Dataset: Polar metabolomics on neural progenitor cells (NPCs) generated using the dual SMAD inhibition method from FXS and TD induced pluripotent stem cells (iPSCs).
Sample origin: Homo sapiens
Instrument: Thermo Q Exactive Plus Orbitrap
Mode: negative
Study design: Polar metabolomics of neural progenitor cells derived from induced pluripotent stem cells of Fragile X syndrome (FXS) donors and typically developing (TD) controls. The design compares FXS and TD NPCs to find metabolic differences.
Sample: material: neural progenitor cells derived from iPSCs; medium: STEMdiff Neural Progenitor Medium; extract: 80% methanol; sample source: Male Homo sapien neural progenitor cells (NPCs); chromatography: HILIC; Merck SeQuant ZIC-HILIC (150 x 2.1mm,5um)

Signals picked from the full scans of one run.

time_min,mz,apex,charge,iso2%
8.21,189.003,8.8e5,-,-
8.21,146.058,7.2e5,-,-
8.21,225.089,5.6e5,-,-
8.21,183.067,5.1e5,-,-
8.21,838.135,4.6e5,1,-
8.21,89.013,4.5e5,-,-
8.21,257.078,3.2e5,-,-
8.21,213.078,2.9e5,-,-
8.21,172.051,2.9e5,-,-
8.21,215.093,2.5e5,-,-
8.21,223.073,2.5e5,-,-
8.21,158.054,2.0e5,-,-
8.21,234.991,2.0e5,-,-
8.21,84.044,2.0e5,-,-
8.21,126.019,1.6e5,-,-
8.21,231.089,1.6e5,-,-
8.21,268.096,1.4e5,-,-
8.21,226.109,1.4e5,-,-
8.21,234.063,1.3e5,-,-
8.21,221.068,1.3e5,-,-
8.22,365.036,5.8e5,-,-
8.22,391.033,3.8e5,1,-
8.22,357.027,2.9e5,-,-
8.24,278.999,7.0e5,-,-
8.24,201.021,3.7e5,-,-
8.24,367.052,3.6e5,1,-
8.24,374.042,3.2e5,-,-
8.24,209.030,2.2e5,-,-
8.24,860.117,1.9e5,-,-
8.24,124.039,1.9e5,-,-
8.24,808.172,1.9e5,-,-
8.24,374.054,1.3e5,-,-
8.24,437.020,2.4e5,1,-
8.24,373.022,1.5e5,1,-
8.26,81.044,1.3e6,-,-
8.26,253.002,6.0e5,-,-
8.26,71.012,5.3e5,-,-
8.26,84.019,2.4e5,-,-
8.26,143.070,2.4e5,-,-
8.26,176.154,2.3e5,-,-
8.26,88.011,2.0e5,-,-
8.26,385.062,1.7e5,-,-
8.26,379.069,1.0e6,1,6
8.26,372.031,1.4e5,-,-
8.28,98.023,1.3e6,-,-
8.28,74.023,1.0e6,-,-
8.28,167.043,8.5e5,-,-
8.28,86.023,7.7e5,-,-
8.28,373.039,6.9e5,-,-
8.28,80.964,6.4e5,-,-
8.28,175.009,3.4e5,-,-
8.28,378.073,3.0e5,-,-
8.28,306.027,2.6e5,-,-
8.28,74.992,2.4e5,-,-
8.28,115.014,2.4e5,-,-
8.28,175.040,2.3e5,-,-
8.28,92.032,2.1e5,-,-
8.28,322.022,2.1e5,-,-
8.28,207.088,1.9e5,-,-
8.28,292.059,1.9e5,-,-
8.28,122.024,1.8e5,-,-
8.28,117.045,1.8e5,-,-
8.28,164.065,1.7e5,-,-
8.28,459.170,1.7e5,-,-
8.28,164.057,1.3e5,-,-
8.28,220.084,1.3e5,-,-
8.29,343.076,8.1e5,-,-
8.29,371.083,2.7e5,1,-
8.31,175.032,9.4e5,-,-
8.31,189.041,2.4e5,-,-
8.31,185.046,2.0e5,-,-
8.31,278.002,1.7e5,-,-
8.31,84.027,1.6e5,-,-
8.31,187.098,1.6e5,-,-
8.31,275.089,1.5e5,-,-
8.33,356.976,5.8e5,1,-
8.33,345.063,1.6e5,1,-
8.34,337.078,5.8e5,1,-
8.34,299.097,3.6e5,1,-
8.34,353.073,2.7e5,-,-
8.34,355.980,1.4e5,-,-
8.34,487.179,1.3e5,1,-
8.35,113.034,8.3e5,-,-
8.35,203.093,3.8e5,-,-
8.35,364.089,3.7e5,1,-
8.35,203.057,3.3e5,-,-
8.35,211.073,3.3e5,-,-
8.35,100.984,3.2e5,-,-
8.35,341.109,2.9e5,-,-
8.35,135.019,2.9e5,-,-
8.35,151.061,2.4e5,-,-
8.35,143.035,2.4e5,-,-
8.35,188.093,2.0e5,-,-
8.35,180.077,2.0e5,-,-
8.35,188.064,1.8e5,-,-
8.35,126.055,1.5e5,-,-
8.35,192.077,1.5e5,-,-
8.35,217.084,1.4e5,-,-
8.35,221.068,1.3e5,-,-
8.36,496.110,1.8e5,1,-
8.38,90.008,9.7e5,-,-
8.38,160.051,7.5e5,-,-
8.38,144.066,7.2e5,-,-
8.38,138.066,6.1e5,-,-
8.38,214.073,6.0e5,-,-
8.38,120.019,4.4e5,-,-
8.38,212.094,4.3e5,-,-
8.38,119.060,4.1e5,-,-
8.38,174.066,4.0e5,-,-
8.38,199.062,3.7e5,-,-
8.38,162.077,3.4e5,-,-
8.38,135.067,3.4e5,-,-
8.38,142.040,3.2e5,-,-
8.38,158.071,3.0e5,-,-
8.38,117.020,2.8e5,-,-
8.38,158.035,2.8e5,-,-
8.38,155.035,2.6e5,-,-
8.38,137.046,2.6e5,-,-
8.38,117.054,2.4e5,-,-
8.38,148.062,2.1e5,-,-
8.38,97.003,2.1e5,-,-
8.38,412.032,2.1e5,-,-
8.38,147.055,2.1e5,-,-
8.38,149.035,2.1e5,-,-
8.38,219.088,2.0e5,-,-
8.38,218.104,1.9e5,-,-
8.38,149.054,1.9e5,-,-
8.38,115.029,1.9e5,-,-
8.38,100.003,1.8e5,-,-
8.38,123.030,1.8e5,-,-
8.38,153.029,1.8e5,-,-
8.38,197.083,1.7e5,-,-
8.38,118.003,1.6e5,-,-
8.38,172.070,1.5e5,-,-
8.38,299.025,1.5e5,-,-
8.38,108.032,1.5e5,-,-
8.38,206.068,1.5e5,-,-
8.38,137.071,1.5e5,-,-
8.38,160.070,1.4e5,-,-
8.38,194.056,1.4e5,-,-
8.38,119.043,1.4e5,-,-
8.38,124.014,1.4e5,-,-
8.38,431.091,3.0e5,-,-
8.38,471.105,2.3e5,1,-
8.40,265.019,6.9e5,-,-
8.40,170.045,5.2e5,-,-
8.40,193.035,2.5e5,-,-
8.40,172.957,1.8e5,-,-
8.40,377.002,1.7e5,-,-
8.40,342.997,1.7e5,-,-
8.40,350.041,1.7e5,-,-
8.40,141.066,1.6e5,-,-
8.41,302.100,2.6e5,-,-
8.41,679.107,1.3e5,-,-
8.43,264.023,1.6e5,-,-
8.43,410.051,2.6e5,-,-
8.45,84.019,1.9e5,-,-
8.45,328.047,1.8e5,1,-
8.45,329.062,3.0e5,1,-
8.45,391.095,1.7e5,-,-
8.47,96.976,3.0e5,-,-
8.47,176.082,2.4e5,-,-
8.47,223.073,2.3e5,-,-
8.47,122.071,2.0e5,-,-
8.47,217.073,2.0e5,-,-
8.47,153.066,1.9e5,-,-
8.47,172.051,1.9e5,-,-
8.47,158.054,1.7e5,-,-
8.47,197.057,1.6e5,-,-
8.47,153.035,1.6e5,-,-
8.47,115.029,1.4e5,-,-
8.47,185.111,1.4e5,-,-
8.47,207.088,1.4e5,-,-
8.47,144.019,1.3e5,-,-
8.48,288.066,6.6e5,1,-
8.48,304.061,4.1e5,-,-
8.48,344.032,2.3e5,-,-
8.48,228.099,1.6e5,-,-
8.50,76.519,3.8e5,-,-
8.50,338.067,8.3e5,-,-
8.50,657.125,5.6e5,-,-
8.50,354.061,1.8e5,-,-
8.50,305.045,1.5e5,-,-
8.52,114.055,9.3e5,-,-
8.52,135.029,6.5e5,-,-
8.52,170.996,2.0e5,-,-
8.52,243.062,1.9e5,-,-
8.52,308.695,1.7e5,-,-
8.52,105.018,1.6e5,-,-
8.52,303.492,1.5e5,-,-
8.52,498.104,1.5e5,-,-
8.52,254.078,3.9e5,1,-
8.52,651.115,2.6e5,-,-
8.52,361.119,1.5e5,-,-
8.54,306.062,1.1e6,-,-
8.54,306.053,4.1e5,-,-
8.54,488.028,3.9e5,1,-
8.54,459.087,3.5e5,1,-
8.54,306.248,2.2e5,-,-
8.54,264.109,2.1e5,-,-
8.54,153.997,1.7e5,-,-
8.54,305.909,1.7e5,-,-
8.54,305.902,1.6e5,-,-
8.55,295.094,1.8e5,-,-
8.57,146.039,1.1e6,-,-
8.57,134.035,1.0e6,-,-
8.57,146.035,5.8e5,-,-
8.57,78.958,4.6e5,-,-
8.57,382.100,3.0e5,1,-
8.57,157.086,2.5e5,-,-
8.57,160.006,1.8e5,-,-
8.57,306.111,1.7e5,-,-
8.57,306.038,1.5e5,-,-
8.57,124.006,1.4e5,-,-
8.57,337.063,2.5e5,-,-
8.57,475.099,2.3e5,1,-
8.57,497.096,1.7e5,-,-
8.57,227.068,1.3e5,-,-
8.59,104.034,1.0e6,-,-
8.59,521.133,7.3e5,1,-
8.59,174.030,4.6e5,-,-
8.59,167.996,1.4e5,-,-
8.59,331.046,1.3e5,-,-
8.59,529.119,1.6e5,-,-
8.59,543.115,1.6e5,-,-
8.61,168.027,1.0e6,-,-
8.61,147.042,9.1e5,-,-
8.61,315.069,3.5e5,1,14
8.61,110.984,1.8e5,-,-
8.61,511.125,1.4e5,-,-
8.61,84.044,1.3e5,-,-
8.62,489.143,2.5e5,1,-
8.62,285.082,1.8e5,-,-
8.64,116.045,1.3e6,-,-
8.64,174.050,1.2e6,-,-
8.64,174.060,3.9e5,-,-
8.64,232.084,3.1e5,-,-
8.64,230.068,2.6e5,-,-
8.64,146.906,2.0e5,-,-
8.64,331.055,1.8e5,-,-
8.64,145.191,1.8e5,-,-
8.64,249.089,1.7e5,-,-
8.64,343.076,4.7e5,1,-
8.64,383.084,2.2e5,1,-
8.64,629.232,1.6e5,1,-
8.66,98.023,1.2e6,-,-
8.66,146.054,4.7e5,-,-
8.66,468.130,2.5e5,-,-
8.66,72.008,2.1e5,-,-
8.66,164.071,1.7e5,-,-
8.66,222.044,1.3e5,-,-
8.66,329.112,1.3e6,1,2
8.68,134.046,7.8e5,-,-
8.68,175.161,4.2e5,-,-
8.68,172.929,4.2e5,-,-
8.68,357.107,2.1e5,-,-
8.68,96.992,1.8e5,-,-
8.68,119.035,1.4e5,-,-
8.68,695.244,1.4e5,-,-
8.71,159.029,1.0e6,-,-
8.71,138.066,7.3e5,-,-
8.71,117.020,4.3e5,-,-
8.71,241.084,4.0e5,-,-
8.71,158.071,3.9e5,-,-
8.71,196.062,3.6e5,-,-
8.71,220.084,2.5e5,-,-
8.71,282.111,2.0e5,-,-
8.71,97.106,1.7e5,-,-
8.71,218.035,1.6e5,-,-
8.71,101.034,1.5e5,-,-
8.71,229.073,1.3e5,-,-
8.71,233.068,1.3e5,-,-
8.73,168.042,1.2e6,-,-
8.73,174.065,6.3e5,-,-
8.73,174.016,5.8e5,-,-
8.73,228.064,5.3e5,1,-
8.73,80.964,4.8e5,-,-
8.73,397.115,4.0e5,1,-
8.73,299.113,3.3e5,-,-
8.73,196.022,2.9e5,-,-
8.73,371.071,2.8e5,-,-
8.73,171.102,2.5e5,-,-
8.73,203.057,2.3e5,-,-
8.73,84.027,2.2e5,-,-
8.73,153.029,1.8e5,-,-
8.73,226.048,1.5e5,-,-
8.73,351.094,1.3e5,1,-
8.75,280.036,8.1e5,1,-
8.75,151.062,2.8e5,-,-
8.75,132.019,2.8e5,-,-
8.75,427.125,2.8e5,1,-
8.75,148.062,2.7e5,-,-
8.75,89.013,2.4e5,-,-
8.75,104.024,2.3e5,-,-
8.75,190.061,2.2e5,-,-
8.75,219.088,1.9e5,-,-
8.75,117.045,1.6e5,-,-
8.75,98.973,1.6e5,-,-
8.75,123.992,1.6e5,-,-
8.75,201.089,1.6e5,-,-
8.75,218.104,1.4e5,-,-
8.75,84.044,1.4e5,-,-
8.75,112.003,1.3e5,-,-
8.78,174.018,6.7e5,-,-
8.78,174.027,3.7e5,-,-
8.78,548.192,2.5e5,-,-
8.78,243.075,2.0e5,-,-
8.78,343.091,2.0e5,-,-
8.78,84.019,1.9e5,-,-
8.78,148.032,1.9e5,-,-
8.78,215.093,1.7e5,-,-
8.78,72.992,1.7e5,-,-
8.80,76.003,2.3e5,-,-
8.80,76.987,1.6e5,-,-
8.80,116.006,1.3e5,-,-
8.81,329.060,2.3e5,1,-
8.81,301.065,1.4e5,1,-
8.82,315.096,3.1e5,1,-
8.82,103.998,1.8e5,-,-
8.82,182.963,1.5e5,-,-
8.85,162.040,6.5e5,-,-
8.85,337.078,2.5e5,1,-
8.85,272.054,2.1e5,-,-
8.85,133.026,2.0e5,-,-
8.85,520.146,1.6e5,1,-
8.85,300.049,7.1e5,1,2
8.85,287.050,4.7e5,1,-
8.87,98.023,1.2e6,-,-
8.87,94.003,6.1e5,-,-
8.87,154.011,3.4e5,-,-
8.87,100.003,2.4e5,-,-
8.87,79.029,1.8e5,-,-
8.87,155.045,1.6e5,-,-
8.87,141.066,1.5e5,-,-
8.87,217.083,1.5e5,-,-
8.87,185.154,1.4e5,-,-
8.90,130.040,1.0e6,-,-
8.90,215.067,1.6e5,-,-
8.90,354.073,1.5e5,1,-
8.90,132.039,1.3e5,-,-
8.92,76.969,1.2e6,-,-
8.92,334.126,6.9e5,1,4
8.92,229.012,1.7e5,-,-
8.94,172.957,2.6e5,-,-
8.94,74.992,2.4e5,-,-
8.94,233.078,1.8e5,-,-
8.95,308.099,4.1e5,1,-
8.95,236.077,2.3e5,-,-
8.97,130.086,7.7e5,-,-
8.97,248.984,1.3e5,-,-
8.97,468.129,2.4e5,1,-
8.99,259.022,6.8e5,1,-
8.99,415.077,1.9e5,-,-
8.99,346.056,1.6e5,1,-
8.99,170.996,1.4e5,-,-
8.99,393.095,3.0e5,1,-
8.99,356.976,1.6e5,-,-
8.99,504.000,1.3e5,-,-
9.01,429.058,1.2e6,1,2
9.01,323.029,8.7e5,1,-
9.01,604.131,3.1e5,-,-
9.01,191.997,2.0e5,-,-
9.01,328.981,1.9e5,1,-
9.01,113.042,1.7e5,-,-
9.02,232.010,6.4e5,-,-
9.02,487.100,4.1e5,1,-
9.02,443.047,2.7e5,-,-
9.02,517.113,1.3e5,1,-
9.04,288.006,1.9e5,-,-
9.04,313.044,1.5e5,-,-
9.04,176.935,1.3e5,-,-
9.04,278.999,2.0e5,-,-
9.06,192.017,7.2e5,-,-
9.06,157.013,6.1e5,-,-
9.06,113.023,5.2e5,-,-
9.06,80.964,4.7e5,-,-
9.06,120.980,3.6e5,-,-
9.06,632.100,3.2e5,1,-
9.06,130.061,2.3e5,-,-
9.06,289.995,2.2e5,-,-
9.06,251.004,1.5e5,-,-
9.06,654.083,1.4e5,-,-
9.08,148.032,7.2e5,-,-
9.08,73.028,4.8e5,-,-
9.08,839.093,1.9e5,1,-
9.08,185.111,1.5e5,-,-
9.08,493.027,1.5e5,-,-
9.08,122.024,1.5e5,-,-
9.08,231.998,1.4e5,-,-
9.08,361.996,1.3e5,-,-
9.09,380.026,3.4e5,-,-
9.11,112.050,6.0e5,-,-
9.11,103.039,3.5e5,-,-
9.11,402.992,1.5e5,-,-
9.11,684.051,2.0e5,1,-
9.13,345.023,8.5e5,1,-
9.13,360.016,8.4e5,-,-
9.13,273.038,3.4e5,1,-
9.13,317.028,2.0e5,-,-
9.13,248.957,1.7e5,-,-
